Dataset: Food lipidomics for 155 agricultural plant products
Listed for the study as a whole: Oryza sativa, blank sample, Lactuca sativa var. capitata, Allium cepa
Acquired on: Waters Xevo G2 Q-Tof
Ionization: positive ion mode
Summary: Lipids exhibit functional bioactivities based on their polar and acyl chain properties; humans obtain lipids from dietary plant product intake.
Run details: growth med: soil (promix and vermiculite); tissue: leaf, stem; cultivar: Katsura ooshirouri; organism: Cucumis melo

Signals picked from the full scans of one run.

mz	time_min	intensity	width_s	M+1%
894.542	10.31	5.4e2	2	-
934.886	10.31	8.6e2	5	-
151.121	10.31	7.0e2	2	-
427.375	10.31	4.8e2	5	-
688.509	10.32	4.5e2	2	-
907.523	10.32	3.6e2	4	-
871.564	10.32	1.0e3	15	-
183.149	10.33	7.9e2	15	-
139.120	10.33	5.5e2	3	-
155.118	10.33	5.8e2	12	-
1090.947	10.33	5.2e2	2	-
712.507	10.34	4.1e2	2	-
887.860	10.34	3.4e2	2	-
1002.934	10.34	3.2e2	3	-
536.443	10.34	5.5e2	1	-
1010.892	10.34	3.9e2	2	-
935.894	10.34	4.3e2	3	-
1013.922	10.34	3.6e2	2	-
167.038	10.34	3.3e2	2	-
689.486	10.35	7.1e2	2	-
1048.893	10.35	7.0e2	1	-
972.890	10.35	6.2e2	2	-
450.363	10.35	3.6e2	4	-
128.105	10.35	1.1e3	2	-
756.547	10.35	4.8e2	2	-
537.432	10.35	4.6e2	4	-
170.152	10.35	4.0e2	3	-
158.152	10.35	3.3e2	2	-
207.158	10.36	6.5e2	2	-
893.523	10.36	5.9e2	2	55
139.124	10.36	5.0e2	7	-
537.439	10.36	4.2e2	4	-
171.154	10.36	4.2e2	2	-
392.289	10.37	6.0e2	3	-
1167.328	10.38	3.1e2	1	-
573.494	10.38	3.0e2	2	-
199.165	10.38	3.1e2	3	-
536.431	10.38	4.9e2	2	-
149.025	10.39	1.0e3	2	-
688.490	10.39	9.0e2	3	-
872.589	10.39	5.5e2	4	-
972.903	10.39	4.7e2	2	-
158.157	10.39	3.7e2	2	-
427.379	10.39	4.7e2	2	-
125.107	10.40	8.1e2	5	-
183.144	10.40	6.9e2	3	-
301.217	10.40	3.4e2	3	-
111.089	10.40	7.6e2	2	-
219.171	10.40	5.3e2	2	-
710.472	10.40	3.1e2	4	-
450.355	10.41	4.5e2	5	-
894.547	10.41	5.2e2	3	-
712.481	10.41	4.9e2	4	-
112.116	10.41	4.4e2	1	-
894.533	10.42	5.0e2	3	-
338.340	10.42	4.0e2	2	-
156.105	10.42	3.4e2	1	-
427.387	10.42	3.3e2	2	-
142.127	10.42	4.2e2	2	-
427.370	10.42	5.9e2	2	-
693.455	10.42	3.6e2	3	-
1003.948	10.43	4.4e2	3	-
132.103	10.43	3.2e2	1	-
125.102	10.43	4.1e2	2	-
989.926	10.43	3.1e2	4	-
892.540	10.44	7.9e2	1	-
1002.918	10.44	6.4e2	2	-
1001.901	10.44	5.7e2	2	-
758.564	10.44	3.8e2	2	-
188.958	10.44	9.5e2	25	-
1017.751	10.45	5.0e2	2	-
922.875	10.45	4.9e2	3	43
717.437	10.45	3.1e2	3	-
128.107	10.45	1.5e3	11	-
968.892	10.45	7.6e2	2	-
427.375	10.45	5.9e2	5	-
156.140	10.45	5.8e2	4	-
207.160	10.45	5.3e2	3	-
690.515	10.45	4.1e2	2	-
968.925	10.46	6.7e2	2	-
929.890	10.46	4.1e2	3	-
151.097	10.46	3.4e2	3	-
893.533	10.46	7.8e2	4	-
301.210	10.46	6.1e2	2	-
871.535	10.46	5.0e2	2	-
199.169	10.46	3.8e2	8	-
183.149	10.46	8.3e2	6	-
872.571	10.46	8.0e2	6	-
129.105	10.46	3.8e2	2	-
251.189	10.46	3.4e2	2	-
688.484	10.47	8.7e2	6	-
147.927	10.47	7.4e2	1	-
1002.936	10.47	7.2e2	1	-
139.123	10.47	6.4e2	6	-
1036.926	10.47	4.4e2	3	-
717.451	10.47	3.4e2	3	-
712.491	10.47	6.0e2	5	-
969.899	10.47	5.9e2	1	-
1028.956	10.47	3.8e2	3	-
887.859	10.48	8.1e2	4	-
